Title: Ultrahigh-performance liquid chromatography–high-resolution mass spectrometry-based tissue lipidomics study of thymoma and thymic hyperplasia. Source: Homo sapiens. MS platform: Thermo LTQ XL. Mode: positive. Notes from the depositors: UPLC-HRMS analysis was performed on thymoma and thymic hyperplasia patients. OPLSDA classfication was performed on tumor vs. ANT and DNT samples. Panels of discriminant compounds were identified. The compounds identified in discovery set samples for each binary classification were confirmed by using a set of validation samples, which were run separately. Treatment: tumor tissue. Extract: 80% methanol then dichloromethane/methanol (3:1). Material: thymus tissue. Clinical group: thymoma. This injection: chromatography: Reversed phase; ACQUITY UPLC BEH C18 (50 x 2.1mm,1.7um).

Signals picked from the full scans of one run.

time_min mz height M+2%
16.01 116.070 3.0e4 -
16.01 864.762 9.3e3 -
16.01 325.219 8.9e3 -
16.01 794.709 7.9e3 -
16.01 196.815 7.4e3 -
16.02 844.737 8.1e4 9
16.02 726.658 1.4e4 -
16.02 918.751 1.3e4 -
16.02 946.840 1.0e4 23
16.02 866.778 7.3e3 -
16.04 790.690 7.1e4 -
16.04 818.721 6.8e4 -
16.04 921.828 8.3e3 -
16.04 820.724 7.5e3 -
16.04 896.751 6.7e3 -
16.04 757.631 5.8e3 -
16.06 324.216 7.4e4 -
16.06 941.802 6.8e4 -
16.06 918.809 2.5e4 -
16.06 967.817 2.0e4 31
16.06 893.796 9.9e3 -
16.06 678.673 6.2e3 -
16.08 870.752 5.0e4 -
16.09 842.721 6.1e4 -
16.11 752.674 4.8e4 -
16.11 936.775 6.0e3 -
16.13 100.974 3.2e4 -
16.13 101.085 2.1e4 -
16.13 885.669 1.1e4 23
16.13 196.816 8.8e3 -
16.13 864.694 8.0e3 -
16.13 863.688 6.1e3 -
16.13 121.119 5.7e3 -
16.15 102.533 2.1e4 -
16.15 102.645 1.2e4 -
16.15 899.705 1.1e4 21
16.15 144.065 8.2e3 -
16.15 856.720 6.6e3 -
16.15 915.680 5.9e3 -
16.15 198.697 5.8e3 -
16.16 944.767 3.4e4 10
16.16 1022.358 1.7e4 99
16.18 972.798 1.9e4 29
16.18 808.725 7.2e3 -
16.18 1128.311 5.7e3 73
16.23 116.143 6.1e4 -
16.23 920.824 1.2e4 -
16.23 884.750 7.9e3 -
16.23 158.964 5.6e3 -
16.25 103.122 2.5e4 -
16.25 196.813 8.8e3 -
16.25 694.611 6.3e3 -
16.25 416.372 5.4e3 -
16.27 804.705 4.9e4 -
16.27 830.720 1.1e4 -
16.27 884.769 7.2e3 -
16.27 882.751 7.0e3 -
16.27 722.642 5.7e3 -
16.28 856.736 6.6e3 -
16.28 724.679 6.0e3 -
16.30 740.674 7.5e4 9
16.30 102.309 9.1e3 -
16.30 896.746 7.3e3 -
16.32 797.660 9.2e3 -
16.32 970.781 8.8e3 -
16.32 823.676 8.3e3 -
16.35 945.769 8.9e3 -
16.35 865.665 5.6e3 -
16.37 849.690 1.7e4 -
16.37 768.690 8.4e3 -
16.37 870.703 7.9e3 -
16.37 141.113 7.3e3 -
16.39 924.840 9.5e3 -
16.40 794.705 1.3e4 -
16.40 870.793 1.2e4 -
16.40 897.728 1.2e4 -
16.40 228.149 7.2e3 -
16.42 102.869 6.0e4 -
16.42 1068.345 4.4e4 69
16.42 969.831 2.4e4 28
16.42 1097.374 1.3e4 57
16.42 953.834 1.2e4 -
16.42 820.718 1.2e4 -
16.42 897.744 1.1e4 37
16.42 688.599 8.6e3 -
16.42 689.603 6.4e3 -
16.42 429.283 5.5e3 -
16.44 901.721 5.5e4 15
16.44 875.707 2.7e4 17
16.44 917.696 2.3e4 21
16.44 196.811 1.5e4 -
16.44 1096.376 9.6e3 -
16.44 198.704 8.8e3 -
16.44 925.835 7.5e3 -
16.44 224.195 6.8e3 -
16.44 938.814 6.6e3 -
16.45 974.813 3.1e4 -
16.45 755.693 2.5e4 -
16.45 196.814 1.4e4 -
16.45 897.733 1.3e4 29
16.45 891.681 9.5e3 -
16.45 924.754 7.7e3 -
16.45 937.796 6.1e3 -
16.47 972.797 1.4e4 -
16.47 870.807 5.6e3 -
16.47 706.705 5.4e3 -
16.47 151.061 5.4e3 -
16.50 754.690 5.2e4 -
16.52 121.123 6.5e3 -
16.53 742.648 6.2e4 12
16.53 369.350 9.0e3 -
16.55 886.784 4.2e4 19
16.55 912.799 2.8e4 20
16.55 105.424 8.3e3 -
16.55 776.748 5.5e3 -
16.57 976.830 6.1e4 17
16.58 102.533 5.4e4 -
16.58 102.645 3.2e4 -
16.58 105.648 1.7e4 -
16.58 927.736 1.3e4 27
16.58 911.786 6.1e3 -
16.58 811.677 5.9e3 -
16.60 664.600 8.7e3 -
16.60 925.779 7.8e3 -
16.60 128.070 6.3e3 -
16.62 1143.364 2.4e4 50
16.62 1142.364 2.0e4 -
16.62 113.070 5.9e3 -
16.63 825.693 1.3e4 -
16.63 799.676 7.3e3 -
16.65 867.682 9.3e3 -
16.67 851.708 2.2e4 -
16.68 898.718 3.6e4 42
16.68 823.740 1.8e4 -
16.68 898.883 1.7e4 -
16.68 794.789 1.0e4 -
16.68 872.546 8.5e3 -
16.68 942.810 8.0e3 -
16.68 847.828 7.8e3 -
16.68 841.667 5.8e3 -
16.70 103.092 6.7e4 -
16.70 903.737 6.1e4 22
16.70 198.698 1.2e4 -
16.70 873.670 1.1e4 -
16.70 224.950 9.6e3 -
16.70 872.997 9.2e3 -
16.70 913.790 9.1e3 -
16.70 939.807 8.0e3 -
16.70 872.469 7.9e3 -
16.70 856.745 7.7e3 -
16.70 231.116 7.5e3 -
16.70 904.760 7.3e3 -
16.70 1000.829 6.7e3 -
16.70 983.880 6.6e3 -
16.70 855.739 6.0e3 -
16.70 982.876 6.0e3 -
16.70 752.747 5.6e3 -
16.71 877.722 7.7e4 19
16.71 893.697 3.4e4 21
16.71 873.699 2.9e4 -
16.71 218.195 2.4e4 -
16.71 224.699 2.0e4 -
16.71 273.493 1.9e4 -
16.71 873.681 1.4e4 -
16.71 218.446 1.3e4 -
16.71 820.701 1.2e4 -
16.71 618.139 9.5e3 -
16.71 899.917 8.6e3 -
16.71 171.185 7.0e3 -
16.71 881.746 6.7e3 -
16.73 873.745 5.5e4 -
16.73 196.815 2.7e4 -
16.73 919.710 2.4e4 37
16.73 198.696 1.6e4 -
16.73 794.744 1.5e4 -
16.73 926.777 1.2e4 -
16.73 881.758 1.1e4 -
16.73 429.268 9.7e3 -
16.73 965.847 9.0e3 -
16.73 618.149 8.6e3 -
16.73 916.795 7.7e3 -
16.73 957.862 7.6e3 -
16.73 318.942 6.6e3 -
16.73 196.895 6.4e3 -
16.73 384.934 5.7e3 -
16.74 872.814 8.4e4 28
16.74 899.740 3.0e4 -
16.74 872.857 2.8e4 -
16.74 955.848 1.4e4 -
16.74 794.773 1.3e4 -
16.74 926.862 1.3e4 -
16.74 872.907 1.2e4 -
16.74 846.708 1.0e4 -
16.74 926.765 9.3e3 -
16.74 256.175 9.0e3 -
16.74 198.691 8.7e3 -
16.76 898.910 1.4e4 -
16.76 718.649 1.3e4 -
16.76 873.652 1.0e4 -
16.76 910.781 9.1e3 -
16.76 360.361 8.8e3 -
16.76 379.000 6.9e3 -
16.77 812.759 9.0e3 -
16.80 502.314 7.4e3 -
16.80 516.423 6.6e3 -
16.80 813.694 5.8e3 -
16.82 742.647 1.2e4 -
16.82 113.070 6.3e3 -
16.82 835.780 5.5e3 -
16.83 978.846 6.7e4 17
16.83 105.648 1.9e4 -
16.83 105.759 7.9e3 -
16.83 865.724 7.0e3 -
16.85 102.757 6.2e4 -
16.85 324.216 5.3e4 -
16.85 102.869 3.9e4 -
16.85 912.798 3.4e4 -
16.85 976.829 2.6e4 -
16.85 105.872 1.6e4 -
16.85 836.789 8.1e3 -
16.85 104.114 6.2e3 -
16.87 929.753 1.2e4 -
16.87 940.830 1.1e4 -
16.87 744.663 9.9e3 -
16.87 745.666 8.7e3 -
16.87 839.707 8.2e3 -
16.87 927.794 7.1e3 -
16.87 891.737 6.1e3 -
16.88 436.340 4.4e4 -
16.88 218.138 6.4e3 -
16.88 158.964 6.3e3 -
16.88 244.190 5.5e3 -
16.90 122.096 6.0e3 -
16.90 388.341 5.6e3 -
16.92 369.350 2.9e4 -
16.92 694.648 2.5e4 -
16.93 531.348 5.5e3 -
16.95 900.845 5.5e4 -
16.95 822.793 9.7e3 -
16.96 692.631 3.8e4 -
16.96 198.699 1.4e4 -
16.96 901.055 1.2e4 -
16.96 875.151 1.1e4 -
16.96 869.698 9.1e3 -
16.98 878.792 5.8e4 -
16.98 283.741 3.4e4 -
16.98 931.852 2.6e4 -
16.98 849.735 1.9e4 -
16.98 198.706 1.6e4 -
16.98 957.863 1.5e4 -
16.98 875.165 1.3e4 -
16.98 315.379 1.2e4 -
16.98 221.915 1.1e4 -
16.98 875.097 9.3e3 -
16.98 901.635 9.1e3 -
16.98 902.950 8.9e3 -
16.98 460.267 8.6e3 -
16.98 212.446 6.3e3 -
16.98 575.471 6.3e3 -
16.99 875.749 8.4e4 -
16.99 196.814 4.4e4 -
16.99 218.699 3.9e4 -
16.99 225.203 2.8e4 -
16.99 901.704 2.4e4 -
16.99 921.726 2.2e4 32
16.99 198.702 2.2e4 -
16.99 218.950 2.1e4 -
16.99 901.731 1.9e4 -
16.99 429.264 1.7e4 -
16.99 875.028 1.6e4 -
16.99 225.453 1.5e4 -
16.99 874.542 1.3e4 -
16.99 941.822 1.1e4 -
16.99 212.195 1.1e4 -
16.99 196.733 1.0e4 -
16.99 218.824 9.9e3 -
16.99 827.709 9.5e3 -
16.99 901.611 9.4e3 -
16.99 602.487 8.5e3 -
16.99 198.693 7.7e3 -
16.99 874.508 7.4e3 -
16.99 487.038 6.9e3 -
16.99 601.429 6.9e3 -
17.01 895.712 3.8e4 -
17.01 875.856 3.0e4 -
17.01 900.871 2.9e4 83
17.01 902.780 2.6e4 -
17.01 853.724 2.4e4 -
17.01 901.873 1.9e4 -
17.01 965.833 1.3e4 -
17.01 883.775 1.2e4 -
17.01 875.957 1.2e4 -
17.01 241.462 1.0e4 -
17.01 100.537 9.9e3 -
17.01 938.813 9.6e3 -
17.01 918.807 8.4e3 -
17.01 196.893 8.3e3 -
17.01 944.824 6.9e3 -
17.01 190.784 6.4e3 -
17.01 318.299 5.5e3 -
17.02 905.752 5.2e4 -
17.02 103.316 5.0e4 -
17.02 102.981 4.6e4 -
17.02 196.812 4.2e4 -
17.02 273.493 2.3e4 -
17.02 848.830 1.2e4 -
17.02 198.710 9.4e3 -
17.02 870.703 7.8e3 -
17.02 857.751 7.6e3 -
17.04 102.091 8.6e4 -
17.04 902.892 1.0e4 -
17.04 874.573 1.0e4 -
17.04 378.999 7.1e3 -
17.04 830.758 5.9e3 -
17.05 718.647 6.1e4 -
17.05 856.774 1.6e4 -
17.05 903.858 9.7e3 -
17.05 931.768 9.6e3 -
17.07 103.092 2.2e4 -
17.07 854.726 1.2e4 -
17.07 502.314 8.9e3 -
17.07 136.061 6.4e3 -
17.07 792.706 6.3e3 -
17.07 768.706 5.8e3 -
17.08 113.070 6.9e3 -
17.10 744.663 2.9e4 -
17.11 980.861 4.8e4 17
17.11 436.341 4.5e4 -
17.11 978.844 1.8e4 -
17.11 896.766 8.8e3 -
17.11 105.872 6.9e3 -
17.11 1176.924 6.4e3 -
17.11 488.392 5.4e3 -
17.13 914.814 7.7e4 -
17.13 942.844 2.4e4 -
17.13 113.107 1.2e4 -
17.13 841.722 9.9e3 -
17.13 116.106 6.9e3 -
17.13 770.678 6.8e3 -
17.13 516.424 5.8e3 -
17.15 324.216 6.1e4 -
17.15 867.738 8.2e3 -
17.15 893.753 8.1e3 -
17.16 829.723 1.7e4 19
17.16 880.831 9.6e3 -
17.16 890.839 7.9e3 -
17.16 708.508 7.0e3 -
17.18 158.964 7.4e3 -
17.18 928.856 6.9e3 -
17.18 845.698 6.2e3 -
17.20 882.783 7.8e3 -
17.23 956.860 7.8e4 -
17.23 103.540 4.6e4 -
17.23 544.338 2.9e4 -
17.23 196.894 6.8e3 -
17.24 103.429 8.6e4 -
17.24 748.525 2.7e4 -
17.24 103.316 2.5e4 -
17.24 906.856 2.3e4 -
17.24 877.661 1.4e4 -
17.24 219.328 5.5e3 -
17.26 877.777 7.7e4 -
17.26 1152.925 5.6e4 26
17.26 103.205 4.8e4 -
17.26 933.853 3.3e4 -
17.26 273.493 2.3e4 -
17.26 225.707 1.7e4 -
17.26 198.703 1.7e4 -
17.26 881.825 1.5e4 -
17.26 219.454 1.5e4 -
17.26 877.649 1.2e4 -
17.26 225.957 1.0e4 -
17.26 603.485 1.0e4 -
17.26 897.770 8.4e3 -
17.26 877.066 8.0e3 -
17.27 907.768 6.0e4 24
17.27 923.742 2.5e4 29
17.27 219.203 2.5e4 -
17.27 198.700 2.2e4 -
17.27 877.672 1.0e4 -
17.27 876.551 1.0e4 -
17.27 577.485 8.7e3 -
17.27 871.714 8.5e3 -
17.27 212.699 8.2e3 -
17.27 198.709 7.5e3 -
17.27 903.027 7.4e3 -
17.27 603.498 7.1e3 -
17.27 920.824 7.1e3 -
17.27 222.419 6.3e3 -
17.27 986.906 6.3e3 -
17.29 881.753 8.5e4 19
17.29 528.306 3.8e4 -
17.29 855.740 2.9e4 17
17.29 897.728 2.7e4 28
17.29 283.741 2.5e4 -
17.29 879.837 2.3e4 -
17.29 794.790 1.3e4 -
17.29 877.700 1.2e4 -
17.29 959.879 1.2e4 -
17.29 884.802 1.1e4 -
